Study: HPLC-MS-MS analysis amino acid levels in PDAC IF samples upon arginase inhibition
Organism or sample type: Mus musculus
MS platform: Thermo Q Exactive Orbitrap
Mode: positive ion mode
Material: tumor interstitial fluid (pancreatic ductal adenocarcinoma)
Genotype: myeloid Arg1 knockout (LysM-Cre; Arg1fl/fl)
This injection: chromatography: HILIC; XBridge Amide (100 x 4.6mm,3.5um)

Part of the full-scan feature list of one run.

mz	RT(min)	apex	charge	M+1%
301.0837	11.63	3.6e4	-	-
383.1107	11.63	3.2e4	-	-
233.0781	11.63	2.9e4	-	-
140.1018	11.65	7.3e5	-	-
168.1389	11.65	6.5e4	-	-
140.0979	11.68	1.7e5	-	-
279.6855	11.68	1.5e5	2	31
301.1515	11.68	6.7e4	-	-
240.0380	11.68	5.4e4	-	-
421.1485	11.68	5.0e4	-	-
260.0576	11.68	5.0e4	-	-
139.1230	11.68	3.7e4	-	-
275.9755	11.68	3.2e4	-	-
171.1125	11.68	3.1e4	-	-
140.0883	11.70	2.4e5	-	-
147.0780	11.70	6.2e4	-	-
273.9780	11.70	6.1e4	-	-
140.1416	11.70	5.7e4	-	-
260.1075	11.70	5.4e4	-	-
184.1803	11.70	3.9e4	-	-
214.1796	11.70	3.4e4	-	-
276.0402	11.70	3.2e4	-	-
416.3723	11.70	3.1e4	-	-
120.0556	11.70	3.1e4	-	-
167.0892	11.70	3.1e4	-	-
191.1134	11.70	3.0e4	-	-
122.1009	11.72	1.5e5	-	-
375.1222	11.72	8.7e4	-	-
282.0482	11.72	8.6e4	-	-
140.1545	11.72	6.8e4	-	-
140.0728	11.72	5.7e4	-	-
397.1040	11.72	4.9e4	-	-
99.0551	11.72	3.6e4	-	-
156.1131	11.72	3.3e4	-	-
164.1278	11.72	3.0e4	-	-
122.0796	11.75	4.0e5	-	-
345.1539	11.75	1.4e5	-	-
140.0939	11.75	1.3e5	-	-
140.0611	11.75	8.0e4	-	-
478.2367	11.75	6.2e4	-	-
140.1385	11.75	5.4e4	-	-
140.0767	11.75	4.8e4	-	-
437.1228	11.75	3.5e4	-	-
255.0578	11.75	3.4e4	-	-
134.1174	11.75	3.1e4	-	-
121.0940	11.78	7.6e5	-	-
205.1542	11.78	3.3e5	1	15
140.0887	11.78	3.1e5	-	-
122.0920	11.78	2.0e5	-	-
216.0194	11.78	1.9e5	-	-
122.0781	11.78	1.6e5	-	-
140.8828	11.78	1.2e5	-	-
139.3387	11.78	1.2e5	-	-
122.0691	11.78	1.2e5	-	-
140.1634	11.78	1.1e5	-	-
140.1524	11.78	1.0e5	-	-
140.0632	11.78	8.3e4	-	-
122.0749	11.78	7.3e4	-	-
359.1482	11.78	7.0e4	-	-
140.1307	11.78	6.9e4	-	-
399.1666	11.78	6.8e4	-	-
120.0806	11.78	5.3e4	-	-
224.1387	11.78	5.3e4	-	-
260.0664	11.78	4.6e4	-	-
122.7146	11.78	4.3e4	-	-
151.0610	11.78	4.2e4	-	-
193.0347	11.78	3.3e4	-	-
339.1359	11.78	3.0e4	-	-
122.0642	11.78	3.0e4	-	-
178.0636	11.80	8.3e5	-	-
162.0896	11.80	7.2e5	-	-
200.0455	11.80	7.2e5	-	-
70.0651	11.80	3.8e5	-	-
279.1020	11.80	3.5e5	-	-
198.1607	11.80	2.1e5	-	-
238.0755	11.80	1.4e5	-	-
272.1974	11.80	1.1e5	-	-
317.1548	11.80	8.4e4	-	-
180.0617	11.80	8.2e4	-	-
428.2856	11.80	7.6e4	-	-
138.1014	11.80	7.4e4	-	-
134.0939	11.80	6.7e4	-	-
214.6466	11.80	6.7e4	-	-
177.0604	11.80	5.8e4	-	-
303.1081	11.80	5.3e4	-	-
377.1754	11.80	5.2e4	-	-
377.1193	11.80	5.0e4	-	-
419.0861	11.80	4.5e4	-	-
276.0312	11.80	4.4e4	-	-
123.1033	11.80	4.1e4	-	-
139.8768	11.80	4.1e4	-	-
320.0039	11.80	4.0e4	-	-
212.1601	11.80	3.9e4	-	-
171.0525	11.80	3.9e4	-	-
138.1157	11.80	3.6e4	-	-
355.1195	11.80	3.0e4	-	-
335.9776	11.80	2.9e4	-	-
323.1726	11.83	5.5e5	-	-
121.0873	11.83	4.4e5	-	-
140.0986	11.83	2.9e5	-	-
